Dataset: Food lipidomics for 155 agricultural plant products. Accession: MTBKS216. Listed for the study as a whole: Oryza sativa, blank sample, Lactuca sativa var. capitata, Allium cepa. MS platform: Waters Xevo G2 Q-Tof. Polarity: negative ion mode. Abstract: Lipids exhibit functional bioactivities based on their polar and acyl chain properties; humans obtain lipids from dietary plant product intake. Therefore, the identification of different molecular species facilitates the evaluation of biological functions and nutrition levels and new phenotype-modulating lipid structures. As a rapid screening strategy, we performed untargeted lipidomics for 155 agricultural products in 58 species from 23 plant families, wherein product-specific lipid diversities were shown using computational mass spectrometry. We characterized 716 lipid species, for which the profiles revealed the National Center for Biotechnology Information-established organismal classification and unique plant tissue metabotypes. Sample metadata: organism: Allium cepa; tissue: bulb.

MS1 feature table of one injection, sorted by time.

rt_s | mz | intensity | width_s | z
457 | 322.7133 | 4.6e2 | 3 | -
457 | 1078.8733 | 4.1e2 | 2 | 1
457 | 120.0588 | 1.8e2 | 1 | -
458 | 695.4766 | 5.1e2 | 3 | -
458 | 142.8826 | 3.5e2 | 2 | -
458 | 789.3918 | 2.3e2 | 3 | -
458 | 123.0537 | 2.9e2 | 1 | -
459 | 485.2783 | 1.8e2 | 2 | -
459 | 695.4608 | 3.9e2 | 1 | -
459 | 318.7141 | 2.0e2 | 1 | -
460 | 320.7151 | 4.4e2 | 4 | -
460 | 732.4420 | 2.9e2 | 3 | -
460 | 872.6385 | 2.6e2 | 1 | -
460 | 134.0320 | 2.5e2 | 3 | -
460 | 694.4442 | 4.4e2 | 2 | -
460 | 1117.8961 | 4.4e2 | 4 | -
460 | 219.8441 | 6.7e2 | 4 | -
460 | 727.4064 | 2.0e2 | 3 | -
461 | 182.8401 | 4.6e2 | 1 | -
461 | 123.0531 | 3.5e2 | 1 | -
461 | 134.0370 | 2.2e2 | 1 | -
461 | 199.8016 | 1.8e2 | 3 | -
461 | 187.9435 | 2.5e2 | 4 | -
461 | 1118.8840 | 2.7e2 | 5 | -
461 | 282.9167 | 1.9e2 | 1 | -
462 | 197.8078 | 6.8e2 | 3 | -
462 | 767.4233 | 2.1e2 | 2 | -
462 | 1090.8625 | 4.6e2 | 2 | -
462 | 320.7105 | 2.9e2 | 3 | -
462 | 130.0433 | 2.5e2 | 1 | -
463 | 1116.8745 | 5.5e2 | 3 | -
463 | 1117.9065 | 5.5e2 | 2 | -
463 | 697.4754 | 4.0e2 | 5 | -
463 | 696.4773 | 2.0e2 | 1 | -
464 | 322.7149 | 5.5e2 | 2 | -
464 | 162.8422 | 2.8e2 | 2 | -
464 | 1066.8741 | 4.9e2 | 4 | 1
464 | 169.8722 | 3.6e2 | 2 | -
464 | 324.7095 | 2.6e2 | 4 | -
464 | 692.4479 | 1.9e2 | 4 | -
